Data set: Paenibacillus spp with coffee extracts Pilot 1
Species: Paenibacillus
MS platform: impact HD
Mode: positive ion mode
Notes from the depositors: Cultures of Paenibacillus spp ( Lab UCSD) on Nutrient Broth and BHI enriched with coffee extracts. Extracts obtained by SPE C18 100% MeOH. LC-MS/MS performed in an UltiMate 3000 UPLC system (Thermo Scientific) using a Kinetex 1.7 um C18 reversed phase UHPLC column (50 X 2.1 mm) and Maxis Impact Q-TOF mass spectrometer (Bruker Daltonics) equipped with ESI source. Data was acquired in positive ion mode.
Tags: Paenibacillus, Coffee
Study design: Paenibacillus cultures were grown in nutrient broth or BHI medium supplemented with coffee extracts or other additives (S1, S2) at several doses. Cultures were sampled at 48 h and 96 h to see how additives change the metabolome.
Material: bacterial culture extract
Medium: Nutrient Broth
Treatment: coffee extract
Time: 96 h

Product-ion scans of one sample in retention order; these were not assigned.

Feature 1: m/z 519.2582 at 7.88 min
1. 104.9557 Th, 96
2. 123.0867 Th, 51
3. 172.9536 Th, 26
4. 184.8634 Th, 45
5. 186.9713 Th, 109
6. 444.3726 Th, 49
7. 446.3926 Th, 32
8. 517.3696 Th, 23
9. 517.4672 Th, 56
10. 519.2578 Th, 999

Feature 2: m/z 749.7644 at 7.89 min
1. 612.4135 Th, 101
2. 685.4377 Th, 377
3. 686.4423 Th, 180
4. 738.4999 Th, 161
5. 738.7572 Th, 292
6. 739.0042 Th, 134
7. 746.3068 Th, 143
8. 746.5186 Th, 143
9. 746.7106 Th, 99
10. 749.7625 Th, 999

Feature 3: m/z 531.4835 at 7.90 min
1. 104.9567 Th, 130
2. 123.0852 Th, 82
3. 176.0404 Th, 22
4. 184.8650 Th, 39
5. 186.9727 Th, 41
6. 268.9832 Th, 23
7. 392.3471 Th, 33
8. 458.3950 Th, 81
9. 459.3998 Th, 36
10. 531.4811 Th, 999

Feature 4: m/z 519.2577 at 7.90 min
1. 104.9565 Th, 113
2. 123.0851 Th, 65
3. 172.9552 Th, 28
4. 184.8648 Th, 58
5. 186.9713 Th, 59
6. 437.1820 Th, 26
7. 444.3813 Th, 38
8. 446.3990 Th, 25
9. 517.4681 Th, 44
10. 519.2582 Th, 999

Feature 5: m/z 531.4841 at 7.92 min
1. 71.9396 Th, 29
2. 104.9569 Th, 138
3. 123.0830 Th, 69
4. 176.0345 Th, 22
5. 186.9700 Th, 88
6. 268.9832 Th, 28
7. 458.3940 Th, 145
8. 459.3978 Th, 25
9. 460.4106 Th, 38
10. 531.4836 Th, 999

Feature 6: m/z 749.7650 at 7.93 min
1. 186.9720 Th, 146
2. 519.2576 Th, 125
3. 685.4380 Th, 378
4. 686.4368 Th, 121
5. 738.5031 Th, 167
6. 738.7568 Th, 207
7. 739.0092 Th, 151
8. 746.5112 Th, 145
9. 746.7051 Th, 137
10. 749.7642 Th, 999

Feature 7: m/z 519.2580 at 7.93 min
1. 104.9559 Th, 135
2. 123.0843 Th, 60
3. 184.8651 Th, 47
4. 186.9709 Th, 74
5. 444.3796 Th, 28
6. 446.3934 Th, 29
7. 517.3574 Th, 19
8. 517.4153 Th, 19
9. 517.4689 Th, 62
10. 519.2571 Th, 999

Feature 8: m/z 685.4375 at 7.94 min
1. 104.9553 Th, 6
2. 186.9705 Th, 14
3. 254.9653 Th, 6
4. 519.2552 Th, 36
5. 520.2652 Th, 12
6. 685.4373 Th, 999

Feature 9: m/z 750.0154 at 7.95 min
1. 519.2584 Th, 177
2. 685.4354 Th, 427
3. 686.4413 Th, 248
4. 738.5060 Th, 272
5. 738.7557 Th, 439
6. 739.0073 Th, 213
7. 739.2635 Th, 172
8. 746.5136 Th, 185
9. 746.7105 Th, 159
10. 750.0159 Th, 999

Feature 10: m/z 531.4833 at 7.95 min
1. 104.9566 Th, 145
2. 123.0840 Th, 117
3. 172.9531 Th, 44
4. 176.0383 Th, 34
5. 184.8666 Th, 67
6. 186.9702 Th, 145
7. 228.9622 Th, 53
8. 458.3909 Th, 122
9. 459.3961 Th, 59
10. 531.4827 Th, 999

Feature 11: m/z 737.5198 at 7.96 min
1. 268.9829 Th, 588
2. 380.2366 Th, 666
3. 438.2811 Th, 669
4. 447.2903 Th, 546
5. 519.2601 Th, 753
6. 525.3521 Th, 588
7. 554.3649 Th, 999
8. 724.7448 Th, 637
9. 735.1163 Th, 566
10. 735.5049 Th, 689

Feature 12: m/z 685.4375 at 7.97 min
1. 104.9570 Th, 6
2. 186.9728 Th, 12
3. 519.2560 Th, 27
4. 520.2558 Th, 7
5. 685.4370 Th, 999

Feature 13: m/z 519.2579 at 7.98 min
1. 104.9564 Th, 132
2. 123.0840 Th, 62
3. 176.0400 Th, 35
4. 184.8633 Th, 47
5. 186.9706 Th, 75
6. 437.1800 Th, 35
7. 444.3766 Th, 60
8. 517.3728 Th, 39
9. 517.4713 Th, 44
10. 519.2574 Th, 999

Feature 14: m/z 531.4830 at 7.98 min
1. 104.9567 Th, 107
2. 123.0842 Th, 108
3. 132.9549 Th, 41
4. 184.8622 Th, 41
5. 186.9707 Th, 114
6. 228.9638 Th, 52
7. 392.3463 Th, 55
8. 458.3926 Th, 119
9. 459.3912 Th, 43
10. 531.4809 Th, 999

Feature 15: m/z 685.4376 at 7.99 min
1. 186.9693 Th, 10
2. 268.9798 Th, 5
3. 519.2584 Th, 25
4. 520.2659 Th, 8
5. 685.4372 Th, 999

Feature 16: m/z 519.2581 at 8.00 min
1. 104.9563 Th, 129
2. 123.0850 Th, 35
3. 172.9532 Th, 35
4. 176.0420 Th, 30
5. 186.9706 Th, 82
6. 268.9788 Th, 23
7. 444.3757 Th, 50
8. 517.3663 Th, 40
9. 517.4685 Th, 37
10. 519.2574 Th, 999

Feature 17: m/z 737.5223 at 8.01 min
1. 268.9805 Th, 584
2. 409.2573 Th, 818
3. 415.9264 Th, 557
4. 435.2739 Th, 581
5. 438.2770 Th, 999
6. 519.2597 Th, 657
7. 525.3511 Th, 626
8. 554.3709 Th, 729
9. 734.9078 Th, 573
10. 735.0995 Th, 657

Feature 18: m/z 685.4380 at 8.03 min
1. 186.9692 Th, 9
2. 254.9678 Th, 5
3. 519.2558 Th, 21
4. 520.2634 Th, 7
5. 685.4381 Th, 999

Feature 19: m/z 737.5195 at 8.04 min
1. 409.2544 Th, 676
2. 438.2826 Th, 667
3. 467.2989 Th, 692
4. 473.9727 Th, 676
5. 496.3286 Th, 676
6. 496.8306 Th, 822
7. 525.3453 Th, 999
8. 554.3758 Th, 812
9. 612.4100 Th, 910
10. 670.4532 Th, 784

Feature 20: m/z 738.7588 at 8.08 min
1. 186.9703 Th, 15
2. 409.2562 Th, 15
3. 467.3021 Th, 20
4. 496.3277 Th, 16
5. 583.3924 Th, 16
6. 612.4118 Th, 18
7. 641.4322 Th, 17
8. 724.4933 Th, 18
9. 736.0895 Th, 16
10. 738.7573 Th, 999

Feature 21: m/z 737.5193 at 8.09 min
1. 186.9723 Th, 541
2. 415.9319 Th, 726
3. 438.2835 Th, 907
4. 467.3020 Th, 724
5. 496.3256 Th, 578
6. 554.3698 Th, 568
7. 583.3933 Th, 632
8. 612.4138 Th, 694
9. 641.4323 Th, 559
10. 735.8942 Th, 999

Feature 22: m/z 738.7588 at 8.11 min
1. 409.2571 Th, 16
2. 438.2817 Th, 12
3. 467.3022 Th, 17
4. 474.3093 Th, 15
5. 525.3522 Th, 19
6. 554.3575 Th, 14
7. 641.9321 Th, 14
8. 724.2435 Th, 21
9. 736.0933 Th, 22
10. 738.7565 Th, 999

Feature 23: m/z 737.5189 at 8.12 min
1. 380.2305 Th, 701
2. 409.2583 Th, 899
3. 467.3058 Th, 591
4. 473.9787 Th, 770
5. 496.3252 Th, 680
6. 525.3465 Th, 999
7. 612.4135 Th, 609
8. 670.4541 Th, 647
9. 734.9043 Th, 658
10. 735.3000 Th, 708

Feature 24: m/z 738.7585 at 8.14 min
1. 409.2572 Th, 17
2. 467.3055 Th, 13
3. 496.3248 Th, 18
4. 525.3469 Th, 19
5. 583.3933 Th, 17
6. 612.4116 Th, 13
7. 612.9131 Th, 14
8. 723.9940 Th, 15
9. 724.5042 Th, 15
10. 738.7574 Th, 999

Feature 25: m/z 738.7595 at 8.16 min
1. 438.2810 Th, 16
2. 519.2593 Th, 14
3. 525.3544 Th, 25
4. 554.3736 Th, 18
5. 583.3898 Th, 19
6. 612.4149 Th, 19
7. 641.4335 Th, 22
8. 724.2471 Th, 16
9. 736.2875 Th, 18
10. 738.7582 Th, 999

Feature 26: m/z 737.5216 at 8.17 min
1. 380.2351 Th, 983
2. 415.9306 Th, 715
3. 438.2803 Th, 999
4. 493.6565 Th, 696
5. 496.3249 Th, 918
6. 525.3486 Th, 883
7. 525.8525 Th, 802
8. 554.3727 Th, 999
9. 583.3922 Th, 960
10. 641.4356 Th, 673

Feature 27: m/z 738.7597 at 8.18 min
1. 409.2590 Th, 19
2. 438.2819 Th, 14
3. 496.3248 Th, 17
4. 525.3494 Th, 23
5. 554.3684 Th, 16
6. 670.4539 Th, 16
7. 724.2545 Th, 13
8. 735.4990 Th, 13
9. 736.0928 Th, 14
10. 738.7594 Th, 999

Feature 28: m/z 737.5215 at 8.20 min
1. 380.2358 Th, 847
2. 409.2588 Th, 665
3. 438.2812 Th, 999
4. 496.3254 Th, 836
5. 525.3456 Th, 770
6. 554.3634 Th, 568
7. 583.3921 Th, 729
8. 612.9108 Th, 568
9. 670.9578 Th, 527
10. 724.2436 Th, 635

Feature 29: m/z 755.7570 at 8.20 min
1. 685.4386 Th, 476
2. 686.4410 Th, 239
3. 738.5056 Th, 269
4. 738.7596 Th, 398
5. 739.0096 Th, 364
6. 753.0193 Th, 692
7. 753.2698 Th, 999
8. 753.5201 Th, 962
9. 753.7719 Th, 611
10. 754.0217 Th, 280

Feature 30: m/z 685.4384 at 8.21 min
1. 685.4376 Th, 999
